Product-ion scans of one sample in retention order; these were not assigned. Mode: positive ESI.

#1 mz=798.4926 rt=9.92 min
146.9836 = 140
184.0716 = 146
542.2516 = 999
543.2522 = 262
544.2541 = 75
545.2650 = 40
613.5143 = 54
737.5119 = 47
796.4225 = 41
796.5049 = 59
796.5349 = 64
796.5959 = 61
798.4930 = 977

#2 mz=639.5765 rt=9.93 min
95.0867 = 29
145.1038 = 29
147.1135 = 43
264.2671 = 30
283.2622 = 302
284.2702 = 49
287.2048 = 29
311.2910 = 405
312.2971 = 51
325.1978 = 56
383.2878 = 28
636.3644 = 37
636.5168 = 188
637.4400 = 76
637.5265 = 189
639.5773 = 999

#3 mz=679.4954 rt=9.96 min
317.2340 = 55
319.2585 = 541
320.2604 = 150
351.2905 = 48
396.2010 = 48
396.2864 = 999
397.2682 = 117
397.2982 = 183
421.2329 = 61
427.3188 = 101
495.2188 = 40
495.2594 = 107
551.3157 = 53
607.3529 = 44
607.3974 = 44
664.4454 = 46
676.4962 = 48
677.5117 = 55
679.4975 = 431

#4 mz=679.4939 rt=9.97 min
315.2346 = 54
319.2577 = 654
320.2229 = 42
320.2640 = 176
351.3113 = 62
396.1760 = 52
396.2860 = 999
397.2383 = 166
397.2875 = 274
398.2755 = 52
427.3094 = 82
495.2574 = 52
551.2812 = 45
676.4697 = 49
679.4922 = 376

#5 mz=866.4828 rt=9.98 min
146.9809 = 102
542.1579 = 41
542.1951 = 78
542.2459 = 275
543.2542 = 109
751.5397 = 60
798.4889 = 999
799.4986 = 367
800.4428 = 67
800.5063 = 104
810.4712 = 44
810.6029 = 68

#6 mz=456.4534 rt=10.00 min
120.0811 = 22
162.1573 = 11
274.2471 = 10
319.1537 = 9
338.1996 = 8
382.3517 = 9
454.3473 = 16
454.4124 = 19
456.4528 = 999

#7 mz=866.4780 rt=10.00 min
146.9818 = 54
542.1713 = 61
542.2549 = 307
543.2507 = 77
544.2485 = 78
751.5129 = 41
798.3113 = 58
798.4898 = 999
799.5004 = 457
800.4905 = 155
810.5992 = 51
863.5896 = 41

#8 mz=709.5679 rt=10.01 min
283.2651 = 29
307.2590 = 23
311.2967 = 20
327.2259 = 20
397.2918 = 26
400.2221 = 22
421.2498 = 35
426.3190 = 20
427.2151 = 25
427.2492 = 25
427.3164 = 185
428.2357 = 23
428.2869 = 35
428.3255 = 66
445.3308 = 57
454.2547 = 28
454.2845 = 51
455.2803 = 20
534.3713 = 21
573.4938 = 31
607.3730 = 20
640.5504 = 42
641.5507 = 25
642.5378 = 32
706.5211 = 46
706.5732 = 32
707.5070 = 57
709.5734 = 999

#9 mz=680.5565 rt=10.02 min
118.9857 = 42
319.2585 = 332
320.2636 = 62
351.2936 = 44
369.2990 = 44
369.3497 = 44
396.1714 = 47
396.2841 = 999
397.1875 = 45
397.2783 = 544
398.2702 = 77
411.2831 = 45
421.2404 = 80
427.2539 = 42
427.3163 = 150
428.3154 = 57
552.3362 = 53
607.3937 = 87
614.5096 = 73
614.5609 = 54
615.5546 = 47
677.4088 = 60
677.4994 = 90
677.5781 = 59
678.5443 = 50
680.5535 = 408

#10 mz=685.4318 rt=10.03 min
397.2719 = 59
398.2804 = 25
421.2206 = 26
427.3246 = 77
428.3152 = 42
614.5555 = 45
615.5428 = 47
682.4481 = 32
682.5539 = 85
683.4189 = 48
683.5576 = 606
685.4344 = 999

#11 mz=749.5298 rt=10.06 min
329.2361 = 127
330.2408 = 43
419.2500 = 999
420.2552 = 287
421.2216 = 40
421.2469 = 42
683.5503 = 72
703.5192 = 190
704.5285 = 93

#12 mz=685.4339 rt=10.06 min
397.2708 = 245
398.2645 = 257
427.3095 = 145
681.5418 = 62
682.4541 = 61
682.5389 = 250
683.4385 = 111
683.5532 = 999
685.4288 = 831

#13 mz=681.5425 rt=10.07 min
253.1939 = 49
319.2594 = 92
369.3396 = 63
396.2877 = 132
397.2673 = 999
398.2122 = 45
398.2753 = 288
399.2724 = 67
427.3164 = 194
445.3418 = 43
495.2502 = 44
551.3320 = 55
614.5439 = 56
678.5524 = 70
679.4090 = 51
679.4863 = 115
679.5697 = 48
681.5392 = 568

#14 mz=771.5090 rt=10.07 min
146.9834 = 57
184.0698 = 236
329.2368 = 80
419.2504 = 999
420.2528 = 330
437.2583 = 48
462.2801 = 41
703.5259 = 235
704.5171 = 178
705.5229 = 44
769.5466 = 61
771.5143 = 74

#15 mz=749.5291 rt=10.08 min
184.0703 = 56
329.2430 = 185
330.2473 = 51
419.2502 = 999
420.2530 = 266
421.2346 = 66
437.2603 = 52
683.5482 = 97
703.5251 = 212
704.5164 = 88

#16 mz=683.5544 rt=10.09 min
370.3614 = 19
396.2788 = 24
397.1740 = 40
397.2677 = 471
398.2666 = 114
421.2246 = 39
427.3192 = 96
428.3080 = 40
445.3262 = 33
680.4667 = 23
680.5239 = 37
681.2891 = 19
681.3629 = 27
681.4623 = 65
681.5411 = 350
683.5552 = 999

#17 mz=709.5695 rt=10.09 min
110.1076 = 17
180.0988 = 16
218.0929 = 15
243.2190 = 18
404.1932 = 15
405.2178 = 20
419.2536 = 26
421.2227 = 58
421.2586 = 26
422.2396 = 16
422.2726 = 27
426.3144 = 33
427.2358 = 19
427.3128 = 120
428.3097 = 39
445.3294 = 49
454.2192 = 17
454.2929 = 22
455.3049 = 18
640.5181 = 21
640.5703 = 22
706.5217 = 38
706.5984 = 46
707.1781 = 18
707.3910 = 24
707.5576 = 75
708.0410 = 17
709.5743 = 999

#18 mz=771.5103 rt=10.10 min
146.9834 = 43
184.0724 = 401
329.2420 = 175
419.1411 = 79
419.2511 = 999
420.1641 = 45
420.2559 = 275
421.2426 = 64
437.2581 = 68
703.4182 = 68
703.5178 = 222
704.4547 = 57
704.5347 = 123
705.5314 = 77
767.5605 = 52
769.5573 = 72
771.5204 = 86

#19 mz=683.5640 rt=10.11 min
131.0940 = 15
259.2281 = 23
321.1478 = 20
325.2070 = 17
351.3009 = 16
379.2507 = 13
396.2937 = 47
397.2694 = 290
398.1943 = 14
398.2798 = 75
415.2774 = 20
427.2758 = 46
427.3244 = 126
428.3175 = 24
445.3223 = 35
465.2962 = 12
526.4277 = 14
612.5781 = 13
613.5250 = 14
614.4959 = 13
614.5323 = 15
627.4999 = 12
664.5173 = 16
680.4918 = 18
680.5624 = 54
681.5437 = 212
681.7040 = 14
683.5571 = 999

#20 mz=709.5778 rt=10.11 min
176.1548 = 17
257.1841 = 16
346.2589 = 16
420.2557 = 22
421.2370 = 57
427.1510 = 22
427.2730 = 35
427.3168 = 84
428.3122 = 30
429.2304 = 20
438.2983 = 19
445.3283 = 47
454.2857 = 45
455.3077 = 18
589.3357 = 18
640.5245 = 19
640.5667 = 27
641.5471 = 18
706.5214 = 32
707.5435 = 56
707.6120 = 21
709.5710 = 999

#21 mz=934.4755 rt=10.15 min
146.9814 = 56
421.2204 = 40
542.1740 = 72
542.2527 = 306
543.2549 = 130
627.4874 = 42
798.4950 = 999
799.4966 = 627
800.4930 = 164
801.5121 = 48
810.6000 = 102
931.6665 = 52

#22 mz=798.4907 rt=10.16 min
146.9822 = 51
184.0717 = 44
542.1430 = 42
542.2500 = 983
543.2539 = 255
544.2453 = 85
798.4902 = 999

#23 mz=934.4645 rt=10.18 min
542.2543 = 270
543.2631 = 55
752.5618 = 44
798.2089 = 41
798.2980 = 42
798.3384 = 53
798.4890 = 999
799.3834 = 65
799.5002 = 535
800.4977 = 140
932.6417 = 49

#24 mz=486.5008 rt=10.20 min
337.2655 = 15
413.2568 = 63
414.2526 = 26
421.1353 = 15
421.1903 = 18
428.4413 = 18
431.2758 = 15
431.2982 = 18
453.2471 = 19
470.2845 = 56
471.2920 = 19
483.3861 = 17
483.4680 = 31
484.3256 = 23
484.4449 = 57
484.4940 = 113
486.4989 = 999

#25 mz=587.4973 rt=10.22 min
209.9471 = 36
297.2807 = 36
301.2094 = 75
302.2173 = 91
303.2137 = 48
303.2407 = 36
305.2241 = 85
305.2491 = 182
327.2284 = 59
328.2258 = 192
386.2441 = 43
453.2249 = 44
453.2598 = 57
526.2340 = 40
552.4296 = 36
568.4423 = 49
584.3112 = 36
584.4631 = 62
584.5560 = 102
584.6176 = 72
585.3915 = 67
585.4446 = 88
585.5120 = 204
585.6235 = 44
587.4976 = 999

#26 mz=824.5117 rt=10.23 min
146.9820 = 221
184.0658 = 69
421.2337 = 63
422.2273 = 51
423.2449 = 44
542.1520 = 46
542.2522 = 999
543.2574 = 342
544.2593 = 87
573.4776 = 79
639.5240 = 42
697.4784 = 76
756.5692 = 58
821.5315 = 78
821.5789 = 65
822.4997 = 217
822.6178 = 78
824.5052 = 703

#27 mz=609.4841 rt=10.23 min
283.2596 = 75
327.1690 = 69
327.2253 = 999
328.2300 = 201
607.5274 = 62
609.4799 = 225

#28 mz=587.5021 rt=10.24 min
176.0176 = 31
236.2428 = 28
282.2798 = 47
284.2436 = 28
300.2837 = 31
301.2084 = 88
302.2145 = 76
305.2401 = 192
306.2377 = 52
327.2358 = 130
328.2281 = 56
329.2201 = 29
390.3214 = 28
453.2603 = 62
521.2368 = 52
556.4651 = 29
557.9961 = 32
566.5007 = 28
583.4719 = 37
584.3879 = 65
584.4373 = 49
584.5122 = 52
584.5771 = 94
584.6057 = 91
585.4246 = 121
585.5121 = 128
585.6113 = 68
587.5035 = 999

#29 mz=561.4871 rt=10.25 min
130.0379 = 70
282.2738 = 163
494.2886 = 324
526.4117 = 78
558.4299 = 69
558.4861 = 94
558.5574 = 76
559.4442 = 129
559.5167 = 487
561.4881 = 999

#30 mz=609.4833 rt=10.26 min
283.2604 = 78
327.2246 = 999
328.2266 = 203
329.2220 = 54

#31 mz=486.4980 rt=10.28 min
146.9823 = 25
316.3032 = 18
321.1522 = 26
413.2715 = 46
414.2628 = 14
421.2246 = 24
437.2445 = 14
438.2101 = 15
438.2415 = 27
453.2467 = 14
470.2663 = 25
470.2953 = 32
471.2907 = 14
484.3860 = 13
484.4357 = 26
484.4874 = 77
486.4984 = 999

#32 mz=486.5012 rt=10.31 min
199.0786 = 15
321.1391 = 20
361.2385 = 14
413.1755 = 16
413.2622 = 69
414.2024 = 14
421.2359 = 17
437.2296 = 15
470.2231 = 17
470.2734 = 29
471.2906 = 18
483.4821 = 19
484.4843 = 53
486.5001 = 999

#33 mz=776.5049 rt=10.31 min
146.9813 = 185
148.0019 = 457
184.0739 = 999
185.0767 = 201
359.2249 = 143
377.2411 = 198
378.2421 = 119
395.2538 = 435
421.2355 = 241
484.2478 = 604
485.2307 = 149
485.2621 = 134
502.2598 = 544
503.2604 = 314
520.2521 = 235
521.2691 = 157
595.4716 = 135
633.4830 = 336
634.4897 = 212
651.3662 = 110
651.4871 = 750
652.4262 = 109
652.4894 = 353
653.4991 = 122
709.5725 = 131
711.5724 = 117
758.5097 = 208
776.5123 = 497

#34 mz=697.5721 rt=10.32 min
215.1703 = 12
299.1833 = 12
312.3021 = 13
377.1252 = 11
386.2729 = 11
411.2759 = 21
412.2909 = 26
413.2929 = 13
421.1971 = 18
421.2392 = 29
422.2448 = 16
428.3224 = 13
434.2531 = 11
439.2781 = 13
441.2995 = 31
441.3304 = 76
442.2812 = 13
442.3233 = 34
459.3445 = 16
494.2859 = 21
561.4844 = 13
628.5404 = 21
694.5018 = 42
694.5474 = 28
694.6784 = 12
695.4591 = 12
695.5291 = 51
697.5743 = 999

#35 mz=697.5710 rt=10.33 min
109.1059 = 6
137.1395 = 7
253.0631 = 7
275.0148 = 6
299.0486 = 6
299.1751 = 15
311.2962 = 8
411.2877 = 23
412.2934 = 26
413.2881 = 10
414.2906 = 6
415.3658 = 8
421.2246 = 20
427.3207 = 14
441.2821 = 8
441.3284 = 47
442.3089 = 9
628.5713 = 7
629.5519 = 11
693.5499 = 12
694.4526 = 13
694.5616 = 21
694.6525 = 14
695.1486 = 8
695.5263 = 19
695.6203 = 17
695.6743 = 10
697.5741 = 999

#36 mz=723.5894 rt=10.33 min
146.9854 = 13
184.0763 = 42
327.2188 = 16
328.2028 = 19
421.2286 = 32
439.3066 = 16
441.3242 = 69
441.9860 = 14
442.2999 = 23
442.3341 = 18
459.3146 = 22
459.3435 = 26
470.2435 = 16
497.4164 = 13
521.2347 = 17
542.4999 = 58
557.2650 = 13
654.5797 = 46
666.4880 = 36
667.5066 = 33
685.3953 = 28
685.4462 = 41
686.4404 = 33
720.5518 = 22
721.5173 = 33
721.5757 = 28
721.6450 = 16
723.5890 = 999

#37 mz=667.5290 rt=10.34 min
109.1049 = 43
131.0776 = 44
255.2215 = 54
267.0614 = 42
269.1672 = 54
303.1509 = 41
311.2911 = 770
312.3016 = 184
319.2673 = 42
327.2233 = 91
372.1606 = 47
383.2538 = 45
411.2830 = 999
412.2438 = 63
412.2924 = 235
413.2906 = 47
421.2032 = 44
531.4377 = 46
602.5577 = 44
609.5038 = 56
647.5543 = 62
649.5552 = 48
664.4733 = 51
664.5604 = 59
665.3900 = 49
665.5591 = 78
665.6201 = 50
667.5265 = 523

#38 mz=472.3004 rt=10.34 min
397.2734 = 80
399.2843 = 52
454.2906 = 188
469.4533 = 62
470.3228 = 53
470.4663 = 806
472.3006 = 999

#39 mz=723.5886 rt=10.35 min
184.0751 = 9
239.2345 = 10
309.1945 = 9
327.2264 = 13
411.2855 = 18
421.2491 = 8
439.3232 = 19
440.2882 = 8
440.3194 = 12
441.3366 = 34
459.3358 = 11
470.2891 = 23
542.4813 = 14
589.2018 = 9
654.5728 = 23
656.5927 = 11
666.4620 = 14
667.5287 = 15
685.4360 = 41
686.4349 = 10
691.5226 = 9
704.5598 = 11
720.5284 = 19
721.3582 = 13
721.4852 = 9
721.5752 = 16
721.6913 = 10
723.5920 = 999

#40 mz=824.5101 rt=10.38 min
146.9789 = 59
421.2279 = 50
542.2556 = 918
543.2571 = 270
544.2547 = 119
822.4932 = 70
824.5072 = 999

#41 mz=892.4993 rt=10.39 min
146.9825 = 86
542.2578 = 321
543.2493 = 136
573.4842 = 44
756.5576 = 57
822.4980 = 72
824.3640 = 48
824.5011 = 999
825.4338 = 98
825.5116 = 575
826.5073 = 196
827.5112 = 54

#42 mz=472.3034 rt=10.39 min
134.9955 = 43
397.2464 = 66
397.2810 = 65
454.2971 = 104
455.2895 = 56
470.4717 = 999
472.3010 = 773

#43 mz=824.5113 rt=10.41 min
421.2389 = 36
542.2518 = 884
543.2557 = 203
544.2479 = 68
756.5552 = 44
822.4992 = 76
824.5095 = 999

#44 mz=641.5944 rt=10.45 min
168.1500 = 18
255.1989 = 27
283.2045 = 19
283.2589 = 73
284.2685 = 43
292.2682 = 17
301.0899 = 18
311.2949 = 89
312.2995 = 57
368.2288 = 21
510.2512 = 21
548.3335 = 16
638.5112 = 62
638.5732 = 64
639.5351 = 60
639.6326 = 25
641.5981 = 999

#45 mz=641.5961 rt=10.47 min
283.2072 = 24
283.2560 = 100
304.3025 = 21
311.2932 = 194
312.2891 = 45
354.3046 = 33
361.3059 = 23
437.2560 = 21
505.1310 = 22
573.5200 = 26
574.5635 = 25
621.5847 = 21
637.5429 = 35
638.4476 = 30
638.5384 = 82
638.5955 = 51
639.3810 = 26
639.4528 = 32
639.4883 = 37
639.5217 = 37
639.6132 = 56
641.5992 = 999

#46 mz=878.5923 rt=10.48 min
146.9807 = 999
184.0711 = 91
467.2516 = 86
472.2986 = 134
604.5462 = 90
605.5488 = 234
606.5552 = 181
625.5382 = 108
627.5369 = 314
628.5308 = 146
744.5584 = 102
749.5119 = 129
750.4751 = 75
751.4479 = 97
751.5314 = 415
752.5224 = 120
808.5359 = 141
808.5904 = 279
809.5858 = 140
810.4157 = 79
810.5023 = 197
810.6035 = 638
811.4889 = 125
811.5240 = 160
811.5977 = 423
812.5101 = 80
812.6182 = 108
824.5108 = 92

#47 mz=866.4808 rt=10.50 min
542.2451 = 281
543.2545 = 110
544.2639 = 44
798.3145 = 45
798.4957 = 999
799.3918 = 66
799.4925 = 470
800.4937 = 134

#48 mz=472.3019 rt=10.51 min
470.4691 = 999
472.3022 = 533

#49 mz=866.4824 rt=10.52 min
146.9828 = 52
542.1547 = 54
542.2482 = 440
543.2475 = 87
544.2490 = 45
798.4919 = 999
799.4955 = 522
800.4963 = 178
801.4934 = 54

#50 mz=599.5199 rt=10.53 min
236.2391 = 301
303.1953 = 287
303.2303 = 999
305.2491 = 447
315.2288 = 556
317.2823 = 527
318.2750 = 603
319.2178 = 298
319.2601 = 858
327.2307 = 701
328.2188 = 243
356.2238 = 280
374.2792 = 280
415.2483 = 254
421.2339 = 501
494.9735 = 251
596.5065 = 422
596.5818 = 334
596.6282 = 316
597.4828 = 512
597.5371 = 610
597.6155 = 458

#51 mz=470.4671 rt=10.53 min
111.1179 = 12
123.0890 = 14
133.0831 = 13
158.9508 = 13
300.9742 = 13
397.2734 = 23
454.2984 = 20
455.2862 = 20
468.3799 = 26
470.4699 = 999

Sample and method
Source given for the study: animalia
MS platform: maXis
Preparation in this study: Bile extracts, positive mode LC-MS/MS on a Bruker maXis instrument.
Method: positive mode LC-MS/MS, maXis
Material: bile
Title: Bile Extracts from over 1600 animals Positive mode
